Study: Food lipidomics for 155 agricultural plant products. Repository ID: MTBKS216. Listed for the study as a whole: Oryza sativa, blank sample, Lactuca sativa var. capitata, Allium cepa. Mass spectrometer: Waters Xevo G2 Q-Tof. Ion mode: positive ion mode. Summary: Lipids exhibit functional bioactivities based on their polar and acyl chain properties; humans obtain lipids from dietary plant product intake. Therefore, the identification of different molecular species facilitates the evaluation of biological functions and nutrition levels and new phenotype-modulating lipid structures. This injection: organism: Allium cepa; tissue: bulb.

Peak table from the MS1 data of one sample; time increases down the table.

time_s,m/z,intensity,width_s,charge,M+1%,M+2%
382,832.243,7.9e2,4,-,-,-
382,832.668,5.1e2,5,-,-,-
382,852.645,3.9e2,2,-,-,-
382,648.605,9.6e2,2,-,-,-
382,1058.808,7.0e2,3,-,-,-
382,909.736,6.4e2,2,-,-,-
382,785.604,3.1e2,1,-,-,-
383,693.447,4.4e2,3,-,-,-
383,650.644,3.1e2,2,-,-,-
383,694.678,9.4e2,1,-,-,-
383,710.479,6.5e2,5,-,-,-
383,871.713,6.4e2,1,-,-,-
383,928.770,5.1e2,2,-,-,-
383,953.814,4.3e2,3,-,-,-
383,782.593,3.9e2,3,-,-,-
383,834.229,4.8e2,2,1,55,-
383,877.732,4.8e2,3,1,87,-
383,171.147,4.0e2,2,-,-,-
383,729.673,3.3e2,2,-,-,-
383,696.664,2.7e2,2,-,-,-
384,190.956,8.3e2,3,-,-,-
384,997.783,2.9e2,2,-,-,-
384,712.491,4.8e2,2,-,-,-
384,633.583,3.1e2,1,-,-,-
384,873.581,8.5e2,4,-,-,-
384,784.576,6.8e2,2,-,-,-
384,1052.848,4.2e2,3,-,-,-
384,847.625,3.2e2,3,-,-,-
384,844.601,2.9e2,4,-,-,-
384,714.504,3.4e2,4,-,-,-
384,597.485,2.9e2,2,-,-,-
384,147.922,2.7e2,2,-,-,-
385,878.728,3.5e2,2,-,-,-
385,875.651,2.9e2,2,-,-,-
385,634.552,6.0e2,2,-,-,-
385,690.508,5.8e2,3,-,-,-
385,691.520,4.2e2,2,-,-,-
385,954.820,2.8e2,1,-,-,-
385,874.636,5.1e2,3,-,-,-
385,1056.829,4.7e2,3,-,-,-
385,634.573,3.1e2,2,-,-,-
385,787.611,3.8e2,2,-,-,-
386,712.502,9.4e2,2,-,-,-
386,689.479,3.3e2,2,-,-,-
386,188.954,8.4e2,4,-,-,-
386,1066.848,5.2e2,2,-,-,-
386,1204.839,4.8e2,1,-,-,-
386,129.103,4.0e2,1,-,-,-
386,877.727,3.1e2,1,-,-,-
386,1009.802,8.1e2,2,-,-,-
386,907.780,4.6e2,2,-,-,-
386,693.450,3.4e2,3,-,-,-
386,1203.853,5.6e2,3,-,-,-
386,886.748,4.4e2,3,-,-,-
386,1035.798,4.2e2,2,-,-,-
386,710.466,4.1e2,2,-,-,-
386,830.650,3.8e2,2,-,-,-
386,846.731,3.7e2,2,-,-,-
387,338.342,7.9e2,3,-,-,-
387,694.650,4.5e2,2,-,-,-
387,785.583,3.6e2,2,-,-,-
387,873.568,4.4e2,2,-,-,-
387,573.486,3.6e2,4,-,-,-
387,413.265,3.6e2,1,-,-,-
387,190.956,8.2e2,2,-,-,-
387,1198.902,7.7e2,6,1,75,-
387,190.960,7.4e2,6,-,-,-
387,914.767,5.9e2,4,-,-,-
387,241.195,4.2e2,2,-,-,-
387,131.107,3.6e2,2,-,-,-
387,207.160,2.8e2,2,-,-,-
387,129.101,2.6e2,5,-,-,-
388,714.512,2.9e2,3,-,-,-
388,1008.816,7.1e2,5,-,-,-
388,760.613,4.1e2,1,-,-,-
388,896.736,4.0e2,2,-,-,-
388,982.793,5.6e2,2,-,-,-
388,928.785,3.4e2,3,-,-,-
389,188.958,9.9e2,3,-,-,-
389,689.496,5.7e2,6,-,-,-
389,690.512,4.6e2,2,-,-,-
389,634.571,2.7e2,3,-,-,-
389,856.681,7.8e2,6,-,-,-
389,906.779,5.9e2,1,-,-,-
389,873.588,6.2e2,1,-,-,-
389,1034.828,4.5e2,1,-,-,-
389,693.428,3.0e2,3,-,-,-
389,932.774,5.7e2,1,-,-,-
389,782.571,4.7e2,3,-,-,-
389,241.202,3.9e2,1,-,-,-
389,649.331,3.5e2,2,-,-,-
389,711.475,2.9e2,2,-,-,-
390,118.087,3.7e2,4,-,-,-
390,772.267,7.7e2,4,-,-,-
390,932.790,6.4e2,4,-,-,-
390,906.831,2.7e2,1,-,-,-
390,774.276,5.8e2,3,-,-,-
390,844.594,3.6e2,1,-,-,-
390,933.809,3.3e2,2,-,-,-
391,392.285,5.4e2,11,-,-,-
391,907.770,3.0e2,2,-,-,-
391,671.474,2.7e2,3,-,-,-
391,857.691,5.4e2,2,-,-,-
391,773.268,5.0e2,4,-,-,-
391,870.707,4.4e2,4,-,-,-
391,871.679,3.2e2,1,-,-,-
391,1229.877,2.9e2,2,-,-,-
392,712.498,5.4e2,3,-,-,-
392,397.379,5.1e2,3,-,-,-
392,773.258,5.1e2,2,-,-,-
392,716.517,4.8e2,3,-,-,-
392,933.784,4.2e2,1,-,-,-
392,693.445,3.5e2,3,-,-,-
392,875.660,2.8e2,4,-,-,-
392,951.776,2.6e2,2,-,-,-
392,694.643,8.5e2,5,-,-,-
392,1224.929,4.9e2,4,-,-,-
392,547.494,3.3e2,2,-,-,-
393,710.481,4.5e2,3,-,-,-
393,689.486,4.4e2,3,-,-,-
393,888.753,3.0e2,2,-,-,-
393,338.345,5.5e2,5,-,-,-
393,726.621,5.5e2,1,-,-,-
393,649.320,4.5e2,5,-,-,-
393,860.635,3.7e2,3,-,-,-
393,547.521,3.5e2,3,1,50,-
393,782.589,3.0e2,1,-,-,-
393,149.016,2.7e2,1,-,-,-
393,873.622,3.8e2,2,-,-,-
393,844.592,5.3e2,1,-,-,-
393,910.773,3.3e2,2,-,-,-
393,695.625,2.9e2,2,-,-,-
394,171.150,4.4e2,11,-,-,-
394,844.683,3.6e2,3,-,-,-
394,547.506,4.2e2,2,1,56,-
394,711.481,4.1e2,1,-,-,-
394,844.664,3.7e2,3,-,-,-
394,872.736,3.1e2,1,-,-,-
394,139.044,2.9e2,4,-,-,-
394,190.960,7.8e2,2,-,-,-
394,874.634,5.6e2,3,-,-,-
394,167.035,3.6e2,6,-,-,-
394,199.172,2.8e2,4,-,-,-
394,856.692,6.5e2,2,-,-,-
394,573.485,4.5e2,2,-,-,-
394,241.203,4.1e2,6,-,-,-
394,118.084,3.5e2,2,-,-,-
395,712.475,4.7e2,2,-,-,-
395,889.790,3.7e2,2,-,-,-
395,974.819,3.6e2,1,-,-,-
395,690.511,7.6e2,3,-,-,-
395,930.762,6.9e2,2,-,-,-
395,760.590,5.8e2,3,-,-,-
395,427.380,3.6e2,2,-,-,-
395,785.592,3.5e2,5,-,-,-
395,689.499,5.0e2,3,-,-,-
395,904.779,5.0e2,3,-,-,-
395,397.390,4.8e2,3,-,-,-
395,758.577,3.9e2,2,-,-,-
395,392.277,3.1e2,3,-,-,-
396,727.637,3.0e2,3,-,-,-
396,713.480,4.1e2,3,-,-,-
396,190.956,7.6e2,4,-,-,-
396,167.037,4.8e2,2,-,-,-
397,171.146,5.3e2,2,-,-,-
397,905.770,4.7e2,3,-,-,-
397,591.510,2.9e2,2,-,-,-
397,931.775,3.8e2,2,-,-,-
397,856.673,3.1e2,3,-,-,-
397,873.650,3.1e2,3,-,-,-
397,872.651,3.0e2,2,-,-,-
397,846.611,3.2e2,2,-,-,-
397,130.050,2.9e2,3,-,-,-
398,854.707,5.6e2,1,-,-,-
398,695.458,2.6e2,2,-,-,-
398,787.594,4.4e2,2,-,-,-
398,758.575,3.2e2,3,-,-,-
398,761.584,2.7e2,5,-,-,-
398,844.678,3.9e2,2,-,-,-
398,929.814,3.2e2,2,-,-,-
398,1058.828,8.5e2,4,-,-,-
398,190.950,3.5e2,2,-,-,-
398,1060.853,2.9e2,2,-,-,-
399,690.501,6.9e2,5,-,-,-
399,1174.902,4.4e2,2,-,-,-
399,853.713,4.1e2,4,-,-,-
399,872.715,4.3e2,3,-,-,-
399,893.714,4.0e2,3,-,-,-
399,167.028,3.5e2,2,-,-,-
399,118.088,3.4e2,8,-,-,-
399,759.583,3.3e2,3,-,-,-
399,713.492,3.2e2,2,-,-,-
399,1027.838,3.1e2,2,-,-,-
399,870.720,2.9e2,2,-,-,-
399,930.782,9.6e2,2,1,64,-
399,914.786,9.1e2,1,-,-,-
399,1010.821,5.6e2,4,-,-,-
399,241.202,3.8e2,2,-,-,-
399,891.706,3.8e2,1,-,-,-
399,671.473,3.2e2,5,-,-,-
